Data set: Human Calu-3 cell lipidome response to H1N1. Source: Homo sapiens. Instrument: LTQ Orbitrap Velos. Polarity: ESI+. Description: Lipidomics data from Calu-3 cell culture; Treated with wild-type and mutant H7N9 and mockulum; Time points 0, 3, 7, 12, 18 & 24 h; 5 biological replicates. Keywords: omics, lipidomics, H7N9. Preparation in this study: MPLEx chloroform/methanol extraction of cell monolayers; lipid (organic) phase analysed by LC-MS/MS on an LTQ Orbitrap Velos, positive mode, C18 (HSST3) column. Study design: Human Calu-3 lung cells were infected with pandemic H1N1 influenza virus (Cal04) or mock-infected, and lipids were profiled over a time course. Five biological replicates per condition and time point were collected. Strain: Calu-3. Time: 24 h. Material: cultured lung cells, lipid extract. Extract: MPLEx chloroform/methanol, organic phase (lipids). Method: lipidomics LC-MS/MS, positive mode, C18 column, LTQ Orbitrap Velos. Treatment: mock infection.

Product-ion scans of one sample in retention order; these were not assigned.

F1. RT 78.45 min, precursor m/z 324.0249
307.044=13
306.206=30
305.320=48
277.227=7
268.090=7
266.097=7
264.983=72
263.961=100
263.308=9
235.146=5
210.119=5
165.163=5

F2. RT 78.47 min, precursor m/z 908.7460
891.821=8
890.995=12
872.919=7
851.977=4
850.732=7
849.759=100
848.688=26
846.704=4
725.737=9
635.679=6
627.715=7
626.581=16
625.646=22
607.571=14
606.607=5
599.593=5
504.480=4
283.351=4
184.049=42

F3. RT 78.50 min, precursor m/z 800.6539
783.469=6
782.710=16
757.467=6
742.586=4
741.618=16
740.725=5
183.985=100

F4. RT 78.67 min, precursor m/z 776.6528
759.594=6
758.557=19
733.577=8
591.503=8
392.285=4
184.020=100

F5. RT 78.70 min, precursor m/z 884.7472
867.569=4
866.600=6
183.994=100

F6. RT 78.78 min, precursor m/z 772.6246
754.570=10
729.540=9
728.729=5
183.960=100

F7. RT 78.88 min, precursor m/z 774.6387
756.551=11
752.906=5
731.554=17
714.590=5
651.704=5
633.588=6
183.974=100

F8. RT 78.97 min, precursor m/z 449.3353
433.165=11
432.314=24
431.319=100
414.472=7
413.211=10
407.261=9
406.317=6
405.355=9
404.379=4
392.284=7
391.234=19
390.123=11
389.128=50
370.435=4
364.964=7
361.305=12
351.241=5
332.964=5
323.148=6
317.270=5
309.240=6
291.203=19
289.890=16
142.056=8
141.131=21

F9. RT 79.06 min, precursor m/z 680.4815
676.036=7
665.551=6
663.634=7
662.571=11
661.783=11
660.213=19
624.457=100
623.471=9
620.222=20
608.570=8
594.968=18
594.139=18
583.438=9
576.280=11
568.209=8
538.369=9
534.170=13
481.150=9
473.204=6
469.126=10
428.946=11
357.282=7
354.218=6
293.167=12
273.255=6
217.142=7
216.076=10
205.099=9

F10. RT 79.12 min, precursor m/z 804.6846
787.649=5
183.998=100

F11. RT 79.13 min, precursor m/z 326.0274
308.190=8
307.186=8
266.926=38
265.965=100
265.064=8

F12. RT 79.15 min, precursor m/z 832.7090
815.623=7
814.756=4
773.325=8
576.907=5
355.084=8
186.129=8
184.994=24
183.996=100

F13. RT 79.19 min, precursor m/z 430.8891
320.881=100
318.895=48
210.909=5
208.884=10

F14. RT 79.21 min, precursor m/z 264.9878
264.987=80
224.979=17
223.978=49
222.976=100
221.992=8

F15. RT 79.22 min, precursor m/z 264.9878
248.080=13
247.254=100
246.276=31
237.142=10
223.090=15
221.189=11
219.155=10
207.242=13
206.241=4
205.214=13
193.119=13
191.119=7
181.119=16
166.139=7
95.105=7

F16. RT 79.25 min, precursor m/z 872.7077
855.675=17
854.657=15
813.710=7
749.716=5
748.623=4
687.810=13
608.727=4
599.527=7
573.561=6
492.589=9
490.485=6
464.450=7
185.081=6
183.988=100

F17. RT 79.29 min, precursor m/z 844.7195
826.632=10
785.727=11
659.749=16
464.415=7
183.975=100

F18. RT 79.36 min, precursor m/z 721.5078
712.228=12
706.468=5
704.408=8
703.557=23
702.734=31
692.686=6
685.066=11
678.698=7
677.649=5
662.871=5
661.344=18
620.741=7
609.255=6
597.554=7
595.391=6
581.569=6
580.399=5
579.462=5
560.658=5
549.550=6
539.595=6
533.399=16
524.894=5
483.383=10
468.474=5
464.781=7
425.356=8
184.054=100

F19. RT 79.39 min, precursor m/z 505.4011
505.398=100
496.816=27
489.069=4
488.260=31
487.358=76
473.473=4
470.470=3
469.344=5
467.674=3
463.247=5
461.378=5
460.313=3
459.453=5
447.267=15
446.263=6
445.244=26
428.316=4
417.228=5
375.360=3
281.235=3

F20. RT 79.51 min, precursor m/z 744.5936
729.433=5
727.451=18
726.736=30
725.953=53
720.057=4
712.458=4
708.541=7
686.592=8
685.748=18
684.600=17
681.829=5
644.503=5
642.690=5
617.767=5
614.495=6
603.621=24
591.523=5
563.403=6
555.930=4
552.455=5
507.461=7
506.341=6
504.314=5
480.496=5
476.508=5
461.535=5
255.284=6
184.063=100

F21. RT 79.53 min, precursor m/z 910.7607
902.111=9
893.523=43
892.550=76
875.591=10
874.729=10
873.950=14
870.180=8
852.698=37
851.729=100
850.759=40
837.237=7
825.774=45
787.571=8
725.758=16
709.880=9
673.796=8
653.669=8
650.670=11
644.802=9
628.572=18
627.712=21
625.962=8
606.771=20
600.797=12
592.549=9
504.443=13
184.967=8
184.024=61

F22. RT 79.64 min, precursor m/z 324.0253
307.155=8
306.245=18
264.981=55
263.940=100

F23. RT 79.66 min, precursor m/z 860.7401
843.668=25
842.558=21
817.677=5
802.625=6
801.560=6
800.843=5
718.835=4
714.554=7
677.828=5
675.579=8
604.367=9
590.410=5
578.572=11
576.344=4
474.465=4
186.054=9
185.046=29
184.017=100

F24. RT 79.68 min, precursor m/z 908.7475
891.376=6
890.497=9
850.668=9
849.724=100
848.799=24
823.729=4
725.784=7
723.588=6
627.683=6
626.571=10
625.593=13
184.034=19

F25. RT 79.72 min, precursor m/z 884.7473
866.734=5
824.578=8
183.971=100

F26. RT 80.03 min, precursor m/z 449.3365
440.721=13
433.159=13
432.318=32
431.313=100
421.371=10
417.244=10
413.369=12
408.110=7
407.123=20
406.034=20
403.180=8
392.083=6
390.986=32
390.082=21
389.049=51
369.353=8
361.348=14
349.170=6
335.164=6
323.244=7
309.160=7
305.302=8
291.191=24
290.219=24
179.019=7
151.116=7
142.132=14
141.134=18

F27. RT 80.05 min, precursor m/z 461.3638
459.207=6
453.229=6
452.290=13
445.212=23
444.312=51
443.419=100
429.304=5
425.219=9
420.257=8
419.030=11
417.279=10
415.375=6
405.126=12
403.240=23
401.201=37
393.456=6
391.314=7
373.333=8
371.283=6
321.118=7
319.219=6
307.342=10
303.192=21
289.240=27
288.257=10
287.189=6
140.996=25
99.113=7

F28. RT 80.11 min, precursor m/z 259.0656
242.109=34
241.142=100
232.116=7
231.008=8
230.282=30
216.954=83
216.253=13
213.204=10
204.212=15
203.055=19
201.143=24
199.124=20
197.104=18
189.016=8
186.120=12
185.201=6
176.839=13
175.093=19
159.048=16
153.159=5
149.105=10
135.018=4
123.090=5
121.043=14
100.032=5
85.103=9

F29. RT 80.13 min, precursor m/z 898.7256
882.979=8
881.667=100
880.516=30
862.649=7
852.674=4
839.643=16
838.606=8
836.944=6
813.607=4
715.676=6
634.569=5
625.588=4
601.688=15
599.554=19
577.740=4
520.510=5
493.432=7
492.503=7
490.441=5
184.020=65

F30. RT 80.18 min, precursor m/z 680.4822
676.229=21
670.708=26
664.009=25
663.400=66
662.464=100
661.716=35
658.200=19
655.297=16
651.647=14
648.120=23
644.467=20
638.286=28
637.356=17
624.392=46
620.418=31
618.449=22
617.624=14
594.713=15
592.488=16
526.249=12
496.479=17
489.397=15
450.283=20
448.149=14
423.257=19
416.097=29
396.204=17
312.190=16
